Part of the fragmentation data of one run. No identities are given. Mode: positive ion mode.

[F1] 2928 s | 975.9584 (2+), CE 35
- ++++ [over 70%]: 1924.810
- +++ [30 to 70%]: 1862.680 1946.868
- ++ [10 to 30%]: 1878.325 1894.997 1915.571 1920.408 1933.823
- + [up to 10%]: 425.517 600.924 829.461 832.485 900.574 901.671 1305.493 1802.891 1931.923 1939.625

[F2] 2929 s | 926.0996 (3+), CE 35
- ++++ [over 70%]: 1141.464
- ++ [10 to 30%]: 1142.249 1222.987 1257.795 1279.833
- + [up to 10%]: 496.237 761.547 812.210 870.171 1092.467 1132.422 1223.766 1258.655 1280.613 1918.938 1977.635 1990.185 1999.772

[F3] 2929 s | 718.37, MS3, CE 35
- ++++ [over 70%]: 661.873
- ++ [10 to 30%]: 605.385 652.739 668.855
- + [up to 10%]: 489.280 555.949 589.707 602.331 603.232 604.212 612.443 625.420 648.006 653.390 655.009 660.003 695.921 704.454

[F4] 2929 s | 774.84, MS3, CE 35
- ++++ [over 70%]: 718.345
- ++ [10 to 30%]: 661.903 715.530 721.363 725.380
- + [up to 10%]: 602.423 606.249 612.443 648.301 655.085 659.850 668.775 684.642 695.767 709.476 716.330 757.032 760.904

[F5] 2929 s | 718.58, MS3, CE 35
- ++++ [over 70%]: 661.957
- ++ [10 to 30%]: 602.351 605.294 612.269 653.005 668.781 704.434
- + [up to 10%]: 535.339 575.750 603.382 604.024 606.249 612.908 647.920 659.912 663.109 669.456 687.553

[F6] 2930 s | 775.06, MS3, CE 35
- ++++ [over 70%]: 718.471
- +++ [30 to 70%]: 725.405
- ++ [10 to 30%]: 661.912 668.993 715.485 721.436
- + [up to 10%]: 533.118 558.620 602.741 612.434 649.115 675.308 696.033 704.574 709.602 716.471 752.347 760.892

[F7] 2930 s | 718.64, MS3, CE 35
- ++++ [over 70%]: 661.806
- +++ [30 to 70%]: 662.424
- ++ [10 to 30%]: 605.540 652.800 668.852 704.470
- + [up to 10%]: 535.328 602.309 603.444 606.458 612.379 613.077 647.890 648.573 653.511 669.560 687.504 695.879

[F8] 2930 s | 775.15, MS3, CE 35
- ++++ [over 70%]: 718.303
- +++ [30 to 70%]: 661.877 718.938 725.470
- ++ [10 to 30%]: 602.300 668.768 715.499 721.421 760.916
- + [up to 10%]: 277.165 535.191 612.424 648.601 653.034 704.553 709.318 716.656 752.389

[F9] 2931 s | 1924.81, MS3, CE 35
- ++++ [over 70%]: 1769.815
- +++ [30 to 70%]: 1871.915 1883.319 1912.279
- ++ [10 to 30%]: 1790.281 1860.316 1864.030 1885.773 1914.667
- + [up to 10%]: 1196.603 1497.945 1649.914 1795.748 1836.077 1858.365 1873.101 1894.628 1910.544

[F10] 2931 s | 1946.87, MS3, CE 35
- ++++ [over 70%]: 1872.691 1929.785
- +++ [30 to 70%]: 1893.111 1914.302 1937.324
- ++ [10 to 30%]: 1753.798 1818.298 1906.347 1939.835 1942.935
- + [up to 10%]: 1766.750 1855.094 1859.119 1875.786 1877.396 1889.999 1913.010 1919.479

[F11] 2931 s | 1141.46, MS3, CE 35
- ++++ [over 70%]: 1010.333
- +++ [30 to 70%]: 659.361 1001.345 1077.546
- ++ [10 to 30%]: 641.323 863.278 927.764 936.725 942.505 1058.135 1059.138 1123.066
- + [up to 10%]: 544.162 660.425 716.362 815.303 845.270 1049.733

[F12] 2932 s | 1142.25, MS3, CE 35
- ++++ [over 70%]: 1010.530
- +++ [30 to 70%]: 659.387 1001.534 1011.270 1077.360
- ++ [10 to 30%]: 544.457 660.389 797.397 937.119 943.596 945.826 963.279 1002.214 1058.885 1059.677 1078.356 1093.025 1123.596

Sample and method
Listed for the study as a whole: food metagenome, blank sample
MS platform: LTQ-FT (Thermo Fisher Scientific)
Run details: food: Natto; organism: food metagenome
Title: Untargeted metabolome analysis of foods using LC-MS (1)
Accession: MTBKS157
